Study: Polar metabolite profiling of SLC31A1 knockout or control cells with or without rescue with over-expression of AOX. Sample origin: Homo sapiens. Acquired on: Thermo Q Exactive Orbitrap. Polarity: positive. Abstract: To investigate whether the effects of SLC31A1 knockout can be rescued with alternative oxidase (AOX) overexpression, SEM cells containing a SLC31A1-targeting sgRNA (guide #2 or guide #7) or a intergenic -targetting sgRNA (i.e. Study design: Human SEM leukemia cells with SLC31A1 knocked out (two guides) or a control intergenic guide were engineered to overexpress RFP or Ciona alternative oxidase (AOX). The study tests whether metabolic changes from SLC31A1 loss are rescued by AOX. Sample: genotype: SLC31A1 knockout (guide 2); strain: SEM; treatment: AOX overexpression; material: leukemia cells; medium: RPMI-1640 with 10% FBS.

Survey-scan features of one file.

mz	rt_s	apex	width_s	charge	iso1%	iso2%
841.567	113	7.8e4	19	-	-	-
749.614	114	1.9e5	46	-	-	-
476.305	114	1.7e5	28	-	-	-
82.955	114	1.3e5	40	-	-	-
85.394	114	9.7e4	10	-	-	-
810.674	114	8.7e4	39	-	-	-
815.556	114	5.9e4	15	-	-	-
883.601	116	7.2e4	19	-	-	-
292.110	116	5.8e4	13	-	-	-
501.115	117	1.7e5	36	-	-	-
781.586	117	1.7e5	55	-	-	-
306.125	117	1.1e5	31	-	-	-
728.553	117	1.1e5	53	1	52	-
256.227	117	8.5e4	18	-	-	-
237.185	117	5.5e4	10	-	-	-
229.199	119	3.1e5	49	-	-	-
730.569	119	2.8e5	56	1	42	-
87.734	119	2.6e5	34	-	-	-
824.646	119	2.2e5	52	1	56	-
842.653	119	2.0e5	45	-	-	-
811.663	119	1.9e5	48	-	-	-
802.623	119	1.7e5	52	-	-	-
378.986	119	1.4e5	21	-	-	-
487.098	119	1.4e5	16	-	-	-
278.094	119	1.2e5	16	-	-	-
648.625	119	1.0e5	40	-	-	-
85.394	119	9.8e4	24	-	-	-
785.644	119	8.7e4	43	-	-	-
87.846	119	7.8e4	18	-	-	-
258.206	119	7.2e4	31	-	-	-
225.196	119	7.0e4	18	-	-	-
136.062	119	6.9e4	28	-	-	-
479.093	119	6.1e4	15	-	-	-
817.645	120	1.6e5	45	-	-	-
193.159	120	1.5e5	43	-	-	-
380.165	120	9.5e4	61	-	-	-
870.988	120	8.2e4	18	-	-	-
286.248	120	8.0e4	31	-	-	-
802.662	120	6.7e4	34	-	-	-
240.196	122	6.7e4	12	-	-	-
352.131	123	2.0e5	34	-	-	-
702.534	123	1.9e5	33	-	-	-
357.087	123	1.7e5	39	-	-	-
163.133	123	1.5e5	51	-	-	-
211.169	123	1.4e5	58	-	-	-
776.602	123	1.3e5	48	-	-	-
800.644	123	1.1e5	54	-	-	-
972.726	123	9.3e4	42	-	-	-
217.107	123	8.8e4	66	-	-	-
803.628	123	7.8e4	28	-	-	-
247.088	123	7.5e4	24	-	-	-
868.670	123	6.7e4	37	-	-	-
84.064	123	6.2e4	21	-	-	-
307.110	123	6.1e4	7	-	-	-
356.013	125	1.9e5	21	-	-	-
473.082	125	1.7e5	19	-	-	-
207.159	125	1.4e5	33	-	-	-
169.086	125	8.3e4	50	-	-	-
252.060	125	8.2e4	16	-	-	-
203.062	125	4.7e4	9	-	-	-
250.063	126	2.3e5	21	-	-	-
237.170	126	2.2e5	34	-	-	-
208.170	126	1.1e5	30	-	-	-
285.094	126	8.2e4	100	-	-	-
373.232	126	7.8e4	27	-	-	-
255.159	126	7.0e4	9	-	-	-
272.186	126	6.9e4	12	-	-	-
198.185	128	2.9e5	15	-	-	-
214.180	128	2.3e5	52	-	-	-
216.196	128	1.9e5	22	-	-	-
180.175	128	1.5e5	18	-	-	-
241.170	128	9.9e4	24	-	-	-
380.036	128	9.0e4	13	-	-	-
181.159	128	8.9e4	21	-	-	-
139.075	128	6.2e4	24	-	-	-
309.126	129	3.4e5	18	-	-	-
348.064	129	2.5e5	18	-	-	-
302.243	129	1.5e5	24	-	-	-
776.637	129	1.1e5	40	-	-	-
163.148	129	8.0e4	34	-	-	-
310.110	129	6.4e4	22	-	-	-
499.099	129	5.1e4	10	-	-	-
343.294	131	2.8e5	28	1	25	-
193.143	131	2.4e5	24	-	-	-
236.047	131	2.0e5	16	-	-	-
183.102	131	1.0e5	34	-	-	-
517.121	131	1.0e5	22	-	-	-
200.165	131	1.0e5	67	-	-	-
223.154	131	8.9e4	21	-	-	-
450.320	131	7.3e4	15	-	-	-
432.309	131	6.3e4	9	-	-	-
211.133	131	6.1e4	37	-	-	-
181.122	131	5.5e4	33	-	-	-
388.253	132	2.5e5	31	-	-	-
432.279	132	2.1e5	28	-	-	-
180.102	132	1.8e5	25	-	-	-
393.158	132	1.7e5	49	-	-	-
516.008	132	1.3e5	13	-	-	-
451.062	132	1.0e5	13	-	-	-
227.212	132	1.0e5	49	-	-	-
258.170	132	8.3e4	24	-	-	-
184.170	132	8.1e4	24	-	-	-
210.170	132	7.7e4	18	-	-	-
329.243	132	7.0e4	30	-	-	-
238.044	132	5.7e4	16	-	-	-
208.112	132	5.1e4	12	-	-	-
344.226	134	3.1e5	15	-	-	-
230.175	134	2.7e5	13	-	-	-
427.094	134	2.1e5	12	-	-	-
195.138	134	9.7e4	52	-	-	-
357.237	134	9.3e4	9	-	-	-
352.115	134	9.1e4	15	-	-	-
270.103	134	7.9e4	44	-	-	-
468.973	134	6.2e4	15	-	-	-
260.185	134	6.1e4	30	-	-	-
219.057	134	6.1e4	44	-	-	-
485.082	134	6.1e4	10	-	-	-
240.232	134	5.3e4	10	-	-	-
166.050	135	1.6e5	15	-	-	-
219.113	135	6.9e4	15	-	-	-
721.502	135	6.1e4	90	-	-	-
283.175	137	2.6e5	16	-	-	-
400.242	137	1.6e5	16	-	-	-
156.138	137	1.1e5	57	-	-	-
156.081	137	9.2e4	21	-	-	-
313.967	137	7.6e4	16	-	-	-
128.071	137	5.8e4	13	-	-	-
158.118	137	5.7e4	78	-	-	-
814.552	137	5.3e4	10	-	-	-
528.180	138	3.1e5	7	-	-	-
198.149	138	2.9e5	12	-	-	-
365.007	138	2.4e5	7	-	-	-
174.149	138	2.0e5	17	-	-	-
787.659	138	1.2e5	28	-	-	-
367.004	138	1.2e5	15	-	-	-
843.656	138	9.3e4	51	-	-	-
136.076	138	8.3e4	35	-	-	-
144.138	138	7.8e4	73	-	-	-
250.118	138	7.7e4	39	-	-	-
209.138	138	7.7e4	24	-	-	-
870.988	138	7.7e4	12	-	-	-
179.128	138	7.3e4	12	-	-	-
193.134	138	7.1e4	39	-	-	-
870.686	138	6.9e4	45	-	-	-
310.248	138	6.8e4	6	-	-	-
484.036	138	6.5e4	9	-	-	-
202.086	138	5.5e4	13	-	-	-
251.175	138	4.7e4	9	-	-	-
195.076	140	2.9e5	17	-	-	-
196.097	140	1.8e5	24	-	-	-
325.102	140	1.7e5	63	-	-	-
446.991	140	1.3e5	13	-	-	-
568.990	140	1.3e5	29	-	-	-
404.074	140	1.1e5	6	-	-	-
216.159	140	9.5e4	24	-	-	-
240.143	140	8.6e4	30	-	-	-
133.076	140	8.3e4	17	-	-	-
461.009	140	8.0e4	27	-	-	-
302.195	140	7.8e4	15	-	-	-
152.107	140	6.9e4	51	-	-	-
137.060	140	5.1e4	23	-	-	-
287.232	141	8.1e4	21	-	-	-
129.102	141	7.9e4	84	-	-	-
186.113	141	7.1e4	39	-	-	-
186.149	141	5.3e4	59	-	-	-
133.086	143	1.3e5	38	-	-	-
815.688	143	1.2e5	57	-	-	-
177.112	143	1.2e5	26	-	-	-
818.636	143	9.8e4	15	-	-	-
846.658	143	6.3e4	18	-	-	-
227.103	143	6.1e4	66	-	-	-
174.112	143	6.0e4	44	-	-	-
198.113	143	5.2e4	44	-	-	-
798.534	143	5.1e4	9	-	-	-
341.169	144	7.3e4	33	-	-	-
208.016	146	2.4e5	18	-	-	-
151.087	146	1.1e5	36	-	-	-
242.175	146	5.4e4	35	-	-	-
212.149	147	3.4e5	33	-	-	-
139.123	147	1.1e5	50	-	-	-
172.097	147	8.7e4	41	-	-	-
210.013	147	8.6e4	17	-	-	-
788.668	147	5.2e4	17	-	-	-
452.321	147	4.6e4	8	-	-	-
299.951	147	4.3e4	9	-	-	-
216.123	149	1.6e5	42	-	-	-
181.026	149	1.2e5	20	-	-	-
222.053	149	7.1e4	32	-	-	-
373.061	149	6.8e4	15	-	-	-
139.075	149	4.7e4	11	-	-	-
150.027	149	4.1e4	103	-	-	-
214.107	150	2.2e5	36	-	-	-
283.030	150	1.5e5	32	-	-	-
294.054	150	6.7e4	29	-	-	-
168.079	150	6.3e4	23	-	-	-
337.102	150	5.4e4	11	-	-	-
184.133	150	4.9e4	41	-	-	-
323.086	152	2.1e5	33	-	-	-
169.134	152	6.3e4	24	-	-	-
222.076	152	5.0e4	29	-	-	-
